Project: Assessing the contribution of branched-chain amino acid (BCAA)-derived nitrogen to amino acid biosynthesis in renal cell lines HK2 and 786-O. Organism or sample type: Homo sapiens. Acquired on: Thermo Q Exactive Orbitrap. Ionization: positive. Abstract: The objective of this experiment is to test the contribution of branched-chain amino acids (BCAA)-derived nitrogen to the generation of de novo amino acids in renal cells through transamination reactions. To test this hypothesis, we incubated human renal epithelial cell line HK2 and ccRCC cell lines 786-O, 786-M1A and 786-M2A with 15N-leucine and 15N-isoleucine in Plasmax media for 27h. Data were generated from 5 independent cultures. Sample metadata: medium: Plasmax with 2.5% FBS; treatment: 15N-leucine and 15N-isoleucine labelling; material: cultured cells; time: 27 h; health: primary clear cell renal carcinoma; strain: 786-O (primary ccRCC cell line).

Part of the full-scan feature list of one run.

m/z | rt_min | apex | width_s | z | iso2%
229.154 | 2.64 | 1.1e6 | 5 | - | -
134.993 | 2.64 | 9.5e5 | 5 | - | -
210.109 | 2.64 | 8.3e5 | 6 | - | -
297.153 | 2.64 | 7.5e5 | 5 | - | -
153.003 | 2.64 | 7.5e5 | 5 | - | -
299.092 | 2.64 | 7.1e5 | 6 | - | -
272.257 | 2.64 | 6.9e5 | 5 | - | -
260.184 | 2.64 | 6.2e5 | 5 | - | -
108.977 | 2.64 | 6.2e5 | 5 | - | -
87.026 | 2.64 | 6.0e5 | 5 | - | -
328.159 | 2.64 | 5.9e5 | 6 | - | -
228.122 | 2.64 | 5.8e5 | 6 | - | -
142.122 | 2.64 | 5.5e5 | 9 | - | -
130.086 | 2.64 | 5.4e5 | 63 | - | -
215.138 | 2.64 | 5.3e5 | 6 | - | -
207.078 | 2.64 | 5.2e5 | 7 | - | -
125.070 | 2.64 | 5.2e5 | 10 | - | -
199.045 | 2.64 | 5.1e5 | 6 | - | -
340.356 | 2.64 | 5.0e5 | 5 | - | -
122.096 | 2.64 | 4.9e5 | 6 | - | -
232.117 | 2.64 | 4.9e5 | 11 | - | -
176.037 | 2.64 | 4.6e5 | 4 | - | -
235.117 | 2.64 | 4.5e5 | 6 | - | -
246.133 | 2.64 | 4.5e5 | 6 | - | -
191.091 | 2.64 | 4.5e5 | 6 | - | -
181.106 | 2.64 | 4.4e5 | 5 | - | -
205.118 | 2.64 | 4.3e5 | 6 | - | -
184.169 | 2.64 | 4.2e5 | 5 | - | -
244.262 | 2.64 | 4.0e5 | 6 | - | -
90.967 | 2.64 | 3.9e5 | 5 | - | -
334.080 | 2.64 | 3.7e5 | 6 | - | -
310.178 | 2.64 | 3.7e5 | 6 | - | -
416.335 | 2.64 | 3.6e5 | 5 | - | -
258.132 | 2.64 | 3.6e5 | 6 | - | -
194.101 | 2.64 | 3.5e5 | 20 | - | -
192.068 | 2.64 | 3.4e5 | 6 | - | -
359.289 | 2.64 | 3.2e5 | 5 | - | -
122.090 | 2.64 | 3.1e5 | 6 | - | -
173.080 | 2.64 | 3.1e5 | 10 | - | -
292.174 | 2.64 | 3.0e5 | 4 | - | -
198.112 | 2.64 | 2.9e5 | 9 | - | -
462.340 | 2.64 | 2.7e5 | 5 | - | -
96.044 | 2.64 | 2.7e5 | 7 | - | -
217.154 | 2.64 | 2.7e5 | 6 | - | -
175.107 | 2.64 | 2.6e5 | 7 | - | -
203.102 | 2.64 | 2.6e5 | 19 | - | -
215.102 | 2.64 | 2.5e5 | 10 | - | -
274.164 | 2.64 | 2.5e5 | 9 | - | -
258.169 | 2.64 | 2.5e5 | 6 | - | -
460.237 | 2.64 | 2.4e5 | 5 | - | -
165.113 | 2.64 | 2.4e5 | 9 | - | -
276.179 | 2.64 | 2.3e5 | 10 | - | -
189.123 | 2.64 | 2.2e5 | 9 | - | -
258.242 | 2.64 | 2.1e5 | 5 | - | -
272.148 | 2.64 | 2.1e5 | 9 | - | -
180.101 | 2.64 | 2.0e5 | 16 | - | -
512.414 | 2.64 | 2.0e5 | 43 | - | -
312.164 | 2.64 | 2.0e5 | 5 | - | -
216.133 | 2.64 | 2.0e5 | 6 | - | -
309.213 | 2.64 | 1.9e5 | 5 | - | -
229.117 | 2.64 | 1.8e5 | 7 | - | -
237.122 | 2.64 | 1.7e5 | 5 | - | -
153.090 | 2.64 | 1.6e5 | 12 | - | -
304.174 | 2.64 | 1.6e5 | 7 | - | -
236.148 | 2.64 | 1.6e5 | 7 | - | -
152.106 | 2.64 | 1.6e5 | 11 | - | -
187.143 | 2.64 | 1.6e5 | 7 | - | -
307.015 | 2.66 | 1.0e6 | 6 | - | -
197.062 | 2.66 | 8.9e5 | 5 | - | -
146.026 | 2.66 | 8.6e5 | 6 | - | -
226.127 | 2.66 | 8.5e5 | 6 | - | -
167.092 | 2.66 | 7.1e5 | 5 | - | -
188.091 | 2.66 | 6.8e5 | 17 | - | -
131.081 | 2.66 | 6.7e5 | 6 | - | -
97.039 | 2.66 | 6.5e5 | 6 | - | -
240.026 | 2.66 | 5.6e5 | 9 | - | -
254.116 | 2.66 | 5.0e5 | 5 | - | -
343.098 | 2.66 | 4.8e5 | 5 | - | -
163.096 | 2.66 | 4.8e5 | 5 | - | -
304.210 | 2.66 | 3.7e5 | 10 | - | -
416.083 | 2.66 | 3.7e5 | 5 | - | -
240.107 | 2.66 | 3.6e5 | 5 | - | -
233.112 | 2.66 | 3.6e5 | 6 | - | -
170.092 | 2.66 | 3.6e5 | 5 | - | -
276.143 | 2.66 | 3.5e5 | 9 | - | -
188.066 | 2.66 | 3.2e5 | 6 | - | -
245.062 | 2.66 | 3.0e5 | 5 | - | -
435.082 | 2.66 | 2.8e5 | 5 | - | -
192.122 | 2.66 | 2.7e5 | 9 | - | -
147.076 | 2.66 | 2.5e5 | 6 | - | -
248.148 | 2.66 | 2.2e5 | 5 | - | -
302.195 | 2.66 | 1.6e5 | 6 | - | -
187.107 | 2.66 | 1.5e5 | 18 | - | -
284.293 | 2.68 | 1.1e6 | 14 | 1 | -
437.154 | 2.68 | 8.6e5 | 6 | - | -
313.141 | 2.68 | 6.8e5 | 6 | - | -
86.060 | 2.68 | 6.1e5 | 44 | - | -
148.096 | 2.68 | 5.8e5 | 14 | - | -
194.117 | 2.68 | 5.2e5 | 10 | - | -
203.138 | 2.68 | 4.5e5 | 13 | - | -
217.117 | 2.68 | 4.4e5 | 15 | - | -
446.071 | 2.68 | 4.3e5 | 9 | - | -
227.105 | 2.68 | 3.7e5 | 7 | - | -
429.132 | 2.68 | 3.7e5 | 6 | - | -
156.101 | 2.68 | 3.4e5 | 9 | - | -
168.065 | 2.68 | 3.2e5 | 6 | - | -
272.195 | 2.68 | 2.8e5 | 11 | - | -
174.112 | 2.68 | 2.8e5 | 11 | - | -
150.054 | 2.68 | 2.5e5 | 5 | - | -
307.148 | 2.68 | 2.3e5 | 8 | - | -
371.147 | 2.68 | 2.1e5 | 6 | - | -
249.143 | 2.68 | 2.0e5 | 9 | - | -
293.133 | 2.68 | 1.8e5 | 5 | - | -
415.172 | 2.68 | 1.7e5 | 11 | - | -
173.091 | 2.68 | 1.6e5 | 36 | - | -
170.081 | 2.68 | 1.6e5 | 10 | - | -
89.071 | 2.68 | 1.5e5 | 18 | - | -
138.066 | 2.68 | 1.4e5 | 44 | - | -
225.084 | 2.68 | 1.2e5 | 5 | - | -
134.081 | 2.70 | 1.1e6 | 6 | - | -
306.121 | 2.70 | 4.0e5 | 7 | - | -
116.070 | 2.70 | 3.8e5 | 11 | - | -
297.025 | 2.70 | 3.2e5 | 7 | - | -
305.169 | 2.70 | 3.0e5 | 9 | - | -
138.054 | 2.70 | 2.7e5 | 8 | - | -
258.082 | 2.70 | 2.5e5 | 8 | - | -
250.127 | 2.70 | 2.4e5 | 13 | - | -
305.133 | 2.70 | 2.3e5 | 10 | - | -
204.086 | 2.70 | 1.7e5 | 11 | - | -
273.143 | 2.70 | 1.4e5 | 6 | - | -
268.972 | 2.70 | 1.3e5 | 6 | - | -
98.984 | 2.72 | 5.7e5 | 11 | - | -
216.066 | 2.72 | 5.6e5 | 26 | - | -
106.086 | 2.72 | 4.9e5 | 8 | - | -
207.011 | 2.72 | 4.8e5 | 5 | - | -
289.138 | 2.72 | 4.7e5 | 8 | - | -
194.138 | 2.72 | 2.3e5 | 9 | - | -
257.109 | 2.72 | 1.9e5 | 10 | - | -
180.159 | 2.72 | 1.8e5 | 21 | - | -
261.158 | 2.72 | 1.3e5 | 10 | - | -
115.086 | 2.72 | 1.3e5 | 14 | - | -
303.164 | 2.72 | 1.1e5 | 7 | - | -
128.070 | 2.74 | 3.9e5 | 17 | - | -
99.055 | 2.74 | 2.6e5 | 157 | - | -
315.237 | 2.74 | 1.7e5 | 19 | - | -
161.091 | 2.74 | 1.7e5 | 6 | - | -
236.072 | 2.74 | 1.4e5 | 39 | - | -
270.180 | 2.74 | 1.3e5 | 5 | - | -
277.198 | 2.74 | 1.1e5 | 9 | - | -
220.169 | 2.74 | 1.1e5 | 39 | - | -
244.153 | 2.76 | 6.5e5 | 10 | - | -
192.086 | 2.76 | 3.6e5 | 9 | - | -
252.108 | 2.76 | 3.6e5 | 9 | - | -
344.226 | 2.76 | 1.0e5 | 40 | - | -
146.081 | 2.79 | 1.3e6 | 6 | - | -
206.101 | 2.79 | 1.2e6 | 15 | 1 | -
268.993 | 2.79 | 4.6e5 | 13 | - | -
250.050 | 2.79 | 2.5e5 | 39 | - | -
155.117 | 2.79 | 2.3e5 | 27 | - | -
235.079 | 2.79 | 2.2e5 | 40 | - | -
112.120 | 2.79 | 1.2e5 | 12 | - | -
296.168 | 2.79 | 1.2e5 | 8 | - | -
323.195 | 2.79 | 1.1e5 | 8 | - | -
174.075 | 2.79 | 1.1e5 | 12 | - | -
216.170 | 2.81 | 4.1e5 | 12 | - | -
118.061 | 2.81 | 2.4e5 | 9 | - | -
103.086 | 2.81 | 1.1e5 | 14 | - | -
331.232 | 2.83 | 1.0e6 | 18 | 1 | -
220.082 | 2.83 | 3.7e5 | 17 | - | -
159.062 | 2.83 | 1.7e5 | 13 | - | -
207.029 | 2.83 | 1.7e5 | 8 | - | -
310.328 | 2.83 | 1.5e5 | 20 | - | -
105.953 | 2.83 | 1.4e5 | 46 | - | -
219.133 | 2.83 | 1.3e5 | 6 | - | -
325.092 | 2.83 | 1.2e5 | 13 | - | -
237.195 | 2.83 | 1.1e5 | 23 | - | -
191.102 | 2.83 | 1.0e5 | 6 | - | -
160.096 | 2.85 | 1.1e6 | 24 | - | -
134.026 | 2.85 | 6.3e5 | 16 | - | -
268.138 | 2.85 | 4.3e5 | 16 | - | -
244.117 | 2.85 | 3.9e5 | 26 | - | -
186.073 | 2.85 | 3.4e5 | 13 | - | -
90.055 | 2.85 | 2.5e5 | 6 | - | -
405.198 | 2.85 | 2.3e5 | 42 | - | -
242.086 | 2.85 | 2.2e5 | 13 | - | -
336.175 | 2.85 | 1.4e5 | 10 | - | -
139.086 | 2.85 | 1.2e5 | 9 | - | -
200.138 | 2.85 | 1.2e5 | 6 | - | -
147.084 | 2.85 | 1.2e5 | 14 | - | -
243.083 | 2.85 | 1.1e5 | 13 | - | -
88.050 | 2.85 | 1.0e5 | 37 | - | -
461.208 | 2.87 | 5.4e5 | 13 | 1 | -
232.141 | 2.87 | 3.3e5 | 13 | - | -
304.073 | 2.87 | 1.6e5 | 16 | - | -
462.144 | 2.87 | 1.1e5 | 39 | - | -
256.174 | 2.87 | 1.0e5 | 40 | - | -
218.101 | 2.89 | 1.0e6 | 18 | 1 | 34
324.090 | 2.89 | 8.4e5 | 17 | - | -
309.325 | 2.89 | 6.9e5 | 21 | - | -
191.048 | 2.89 | 4.8e5 | 18 | - | -
